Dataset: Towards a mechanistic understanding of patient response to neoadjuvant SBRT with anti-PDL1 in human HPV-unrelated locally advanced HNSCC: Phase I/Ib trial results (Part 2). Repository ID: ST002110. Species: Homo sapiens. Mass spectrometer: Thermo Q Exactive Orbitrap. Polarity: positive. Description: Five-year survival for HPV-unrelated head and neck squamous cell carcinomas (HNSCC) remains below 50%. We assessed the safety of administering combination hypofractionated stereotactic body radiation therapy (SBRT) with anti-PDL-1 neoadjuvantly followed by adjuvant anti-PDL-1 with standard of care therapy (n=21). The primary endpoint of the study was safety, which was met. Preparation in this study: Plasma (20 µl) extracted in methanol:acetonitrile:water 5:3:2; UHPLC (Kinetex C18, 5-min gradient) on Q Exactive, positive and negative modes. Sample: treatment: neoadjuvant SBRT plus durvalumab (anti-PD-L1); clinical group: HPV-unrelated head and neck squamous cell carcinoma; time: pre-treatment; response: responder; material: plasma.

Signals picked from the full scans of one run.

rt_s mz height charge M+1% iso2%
246 131.022 5.0e4 - - -
246 94.065 4.9e4 - - -
246 105.963 4.9e4 - - -
246 293.854 4.7e4 - - -
246 266.123 4.3e4 - - -
246 173.078 4.1e4 - - -
247 155.974 2.0e5 - - -
247 354.011 1.6e5 - - -
247 128.970 6.1e4 - - -
247 85.067 4.3e4 - - -
247 162.002 1.8e5 - - -
247 295.896 1.2e5 - - -
247 355.011 8.6e4 - - -
247 141.952 5.7e4 - - -
247 189.959 2.6e5 - - -
247 98.984 1.6e5 - - -
247 189.997 1.5e5 - - -
247 188.998 1.5e5 - - -
247 117.028 1.3e5 - - -
247 163.998 1.1e5 - - -
247 204.967 8.5e4 - - -
247 112.987 6.0e4 - - -
247 313.853 4.1e4 - - -
247 242.022 4.0e4 - - -
247 184.026 4.0e4 - - -
248 305.017 6.0e4 - - -
248 219.019 5.1e4 - - -
248 161.003 1.9e5 - - -
248 113.007 5.6e4 - - -
248 166.476 5.3e4 - - -
249 170.981 7.2e4 - - -
249 84.057 2.4e5 - - -
249 236.938 9.6e4 - - -
249 285.868 4.6e4 - - -
249 159.006 3.5e4 - - -
249 156.966 1.9e5 - - -
249 212.011 6.7e4 - - -
249 164.006 6.2e4 - - -
249 184.946 5.6e4 - - -
249 191.962 5.0e4 - - -
249 324.882 4.0e4 - - -
249 215.009 3.8e4 - - -
249 112.987 3.8e4 - - -
250 96.961 2.0e5 - - -
250 164.995 1.2e5 - - -
250 191.956 1.1e5 - - -
250 180.964 6.1e4 - - -
250 217.985 4.6e4 - - -
250 536.165 3.9e4 - - -
250 193.006 3.5e4 - - -
250 356.009 8.6e4 - - -
250 172.996 7.4e4 - - -
250 230.982 7.3e4 - - -
250 105.016 4.8e4 - - -
250 138.980 4.5e4 - - -
250 312.854 4.4e4 - - -
250 190.050 4.2e4 - - -
250 135.084 3.6e4 - - -
250 124.977 3.5e4 - - -
250 209.946 3.4e4 - - -
250 94.547 4.0e4 - - -
251 68.993 1.9e5 - - -
252 128.971 3.8e4 - - -
252 136.022 3.5e4 - - -
252 184.933 3.4e4 - - -
252 209.003 4.1e4 - - -
252 208.029 3.6e4 - - -
252 161.969 2.7e4 - - -
252 156.981 6.4e4 - - -
252 184.485 3.4e4 - - -
252 148.060 2.6e4 - - -
253 118.527 4.1e4 - - -
253 95.060 3.1e4 - - -
253 181.996 4.2e4 - - -
253 205.009 2.6e4 - - -
253 94.547 4.3e4 - - -
254 191.001 4.3e4 - - -
255 195.088 3.3e4 - - -
255 157.994 1.2e5 - - -
255 183.985 5.4e4 - - -
255 101.011 4.5e4 - - -
255 229.011 3.5e4 - - -
255 187.983 3.3e4 - - -
255 91.507 3.3e4 - - -
255 324.883 3.2e4 - - -
255 290.912 2.8e4 - - -
255 234.947 2.4e4 - - -
256 236.956 5.3e4 - - -
256 389.988 4.8e4 - - -
256 359.007 3.4e4 - - -
256 212.003 3.3e4 - - -
256 237.954 5.3e4 - - -
256 142.962 5.3e4 - - -
256 133.033 3.5e4 - - -
256 285.867 2.7e4 - - -
256 96.044 2.8e4 - - -
257 91.009 3.0e4 - - -
257 378.041 5.4e4 - - -
257 201.972 3.6e4 - - -
257 169.086 3.1e4 - - -
257 215.010 2.7e4 - - -
257 350.015 2.4e5 - - -
257 310.022 3.6e4 - - -
257 297.897 3.0e4 - - -
257 128.071 2.7e4 - - -
258 141.989 8.4e4 - - -
258 101.012 3.7e4 - - -
258 157.948 2.4e4 - - -
259 187.984 3.5e4 - - -
259 118.527 3.3e4 - - -
259 198.978 2.7e4 - - -
260 322.883 2.8e4 - - -
261 133.530 2.4e4 - - -
261 142.098 2.4e4 - - -
261 130.533 1.1e5 - - -
261 132.035 6.6e4 - - -
261 165.994 2.9e4 - - -
261 207.985 2.8e4 - - -
261 101.096 2.5e4 - - -
261 101.011 4.0e4 - - -
261 116.082 2.2e4 - - -
261 119.026 2.0e4 - - -
262 166.980 1.9e4 - - -
263 101.011 3.3e4 - - -
263 117.934 2.6e4 - - -
263 83.536 2.2e4 - - -
264 124.978 2.8e4 - - -
264 129.951 2.5e4 - - -
264 142.086 2.3e4 - - -
264 126.103 1.3e5 - - -
264 298.894 3.6e4 - - -
264 116.082 3.2e4 - - -
264 172.018 3.1e4 - - -
264 144.138 2.8e4 - - -
264 187.985 2.7e4 - - -
264 270.899 2.6e4 - - -
264 135.084 2.1e4 - - -
265 136.022 2.9e4 - - -
265 113.107 2.6e4 - - -
265 142.097 2.4e4 - - -
265 117.102 2.4e4 - - -
265 252.174 2.4e4 - - -
266 325.220 2.9e4 - - -
266 101.011 3.1e4 - - -
266 94.065 2.5e4 - - -
266 139.098 2.3e4 - - -
266 179.990 2.0e4 - - -
267 122.547 1.0e5 - - -
267 99.092 2.3e4 - - -
267 159.006 2.3e4 - - -
267 363.035 2.0e4 - - -
268 183.985 3.4e4 - - -
268 179.093 3.1e4 - - -
268 212.003 2.5e4 - - -
268 241.998 2.2e4 - - -
268 125.038 2.0e4 - - -
268 135.117 2.0e4 - - -
268 118.065 2.5e4 - - -
268 142.086 2.7e4 - - -
268 198.978 2.3e4 - - -
268 137.096 2.2e4 - - -
268 323.884 2.1e4 - - -
269 113.518 2.1e4 - - -
269 143.107 2.5e4 - - -
269 270.899 2.4e4 - - -
269 110.009 2.1e4 - - -
269 378.041 2.5e4 - - -
269 279.894 2.3e4 - - -
269 158.081 2.2e4 - - -
269 250.941 2.0e4 - - -
270 136.022 2.3e4 - - -
271 132.035 2.8e4 - - -
271 83.536 2.3e4 - - -
272 130.533 3.9e4 - - -
272 185.154 2.8e4 - - -
272 70.492 2.6e4 - - -
272 110.522 1.6e5 - - -
272 217.959 3.2e4 - - -
272 187.985 3.2e4 - - -
272 128.971 2.9e4 - - -
272 177.087 2.5e4 - - -
272 135.117 2.3e4 - - -
272 310.022 2.2e4 - - -
272 70.013 2.2e4 - - -
272 173.117 2.0e4 - - -
272 195.138 2.0e4 - - -
273 233.138 5.5e4 - - -
273 157.994 4.0e4 - - -
273 101.012 3.5e4 - - -
273 118.527 2.4e4 - - -
273 166.981 2.3e4 - - -
273 148.933 2.3e4 - - -
273 97.065 2.2e4 - - -
273 207.985 2.2e4 - - -
273 209.154 1.8e4 - - -
274 110.522 1.6e5 - - -
274 132.035 3.2e4 - - -
274 211.131 2.0e4 - - -
274 129.102 1.8e4 - - -
275 116.082 2.3e4 - - -
275 252.943 1.9e4 - - -
275 94.065 2.5e4 - - -
275 149.966 2.2e4 - - -
275 145.134 2.1e4 - - -
275 297.897 2.6e4 - - -
275 212.003 2.5e4 - - -
275 297.861 2.4e4 - - -
275 247.943 2.4e4 - - -
275 110.009 2.4e4 - - -
275 187.931 2.2e4 - - -
276 241.216 2.1e4 - - -
277 190.050 2.6e4 - - -
277 159.945 2.3e4 - - -
277 363.036 2.1e4 - - -
277 142.098 2.0e4 - - -
277 102.536 2.0e4 - - -
277 209.154 2.0e4 - - -
278 333.914 3.2e4 - - -
278 99.014 1.2e5 - - -
278 181.122 2.5e4 - - -
278 124.978 2.3e4 - - -
278 166.980 2.3e4 - - -
278 99.092 2.3e4 - - -
278 199.975 2.0e4 - - -
278 134.045 2.0e4 - - -
278 152.036 1.9e4 - - -
279 213.185 2.6e4 - - -
279 115.039 2.3e4 - - -
279 173.030 2.1e4 - - -
279 101.012 3.5e4 - - -
279 69.070 2.7e4 - - -
279 139.039 2.6e4 - - -
279 129.054 2.5e4 - - -
279 118.943 2.3e4 - - -
279 195.138 2.3e4 - - -
279 107.019 2.3e4 - - -
280 107.950 2.2e4 - - -
280 128.971 2.1e4 - - -
281 221.994 2.2e4 - - -
281 183.138 1.9e4 - - -
281 142.098 2.4e4 - - -
281 296.863 2.0e4 - - -
281 159.083 1.6e4 - - -
282 112.076 2.3e4 - - -
282 278.897 1.9e4 - - -
282 209.154 1.9e4 - - -
282 107.019 2.9e4 - - -
282 163.940 2.4e4 - - -
282 93.070 1.9e4 - - -
282 112.520 6.7e4 - - -
282 157.994 3.1e4 - - -
282 144.961 2.4e4 - - -
282 241.216 2.3e4 - - -
283 132.035 2.5e4 - - -
283 192.990 2.0e4 - - -
283 159.945 2.0e4 - - -
284 294.863 1.9e4 - - -
284 111.044 1.7e4 - - -
284 136.022 1.9e4 - - -
286 173.117 2.7e4 - - -
286 173.081 2.4e4 - - -
286 137.133 1.9e4 - - -
286 163.940 1.8e4 - - -
286 205.045 1.7e4 - - -
286 125.964 4.9e4 - - -
286 190.050 2.5e4 - - -
286 270.899 2.2e4 - - -
286 101.096 2.1e4 - - -
286 325.220 2.8e4 - - -
286 97.065 2.4e4 - - -
286 129.091 2.3e4 - - -
286 111.080 2.3e4 - - -
286 121.029 2.2e4 - - -
286 237.221 2.1e4 - - -
286 110.009 2.1e4 - - -
286 160.097 2.0e4 - - -
287 227.200 2.6e4 - - -
289 99.014 1.0e5 - - -
289 109.022 7.4e4 - - -
289 101.011 3.5e4 - - -
289 236.956 2.5e4 - - -
289 333.914 2.4e4 - - -
289 305.017 2.3e4 - - -
289 135.925 2.0e4 - - -
289 91.028 1.6e4 - - -
289 137.096 2.5e4 - - -
289 126.055 2.4e4 - - -
289 114.073 2.0e4 - - -
290 112.520 6.2e4 - - -
290 121.966 2.3e4 - - -
290 152.036 2.0e4 - - -
290 234.956 2.2e4 - - -
290 98.096 2.0e4 - - -
290 116.524 1.9e4 - - -
290 70.492 1.9e4 - - -
291 122.547 8.7e4 - - -
291 213.185 2.1e4 - - -
291 83.536 1.7e4 - - -
292 101.012 3.5e4 - - -
292 105.520 2.0e4 - - -
293 112.520 5.9e4 - - -
294 157.994 3.1e4 - - -
294 267.901 2.8e4 - - -
294 304.892 2.3e4 - - -
294 148.933 2.1e4 - - -
294 70.013 2.0e4 - - -
294 149.988 1.9e4 - - -
294 118.527 2.2e4 - - -
294 389.988 2.0e4 - - -
294 170.949 1.9e4 - - -
294 76.076 1.6e4 - - -
295 217.959 1.9e4 - - -
295 159.084 2.3e4 - - -
295 124.978 2.1e4 - - -
295 207.985 2.0e4 - - -
295 165.091 1.8e4 - - -
296 99.014 7.8e4 - - -
296 209.028 1.8e4 - - -
297 305.017 2.5e4 - - -
297 211.131 2.1e4 - - -
298 173.030 2.0e4 - - -
298 121.971 2.5e4 - - -
298 208.039 2.1e4 - - -
298 213.185 2.0e4 - - -
298 253.075 1.8e4 - - -
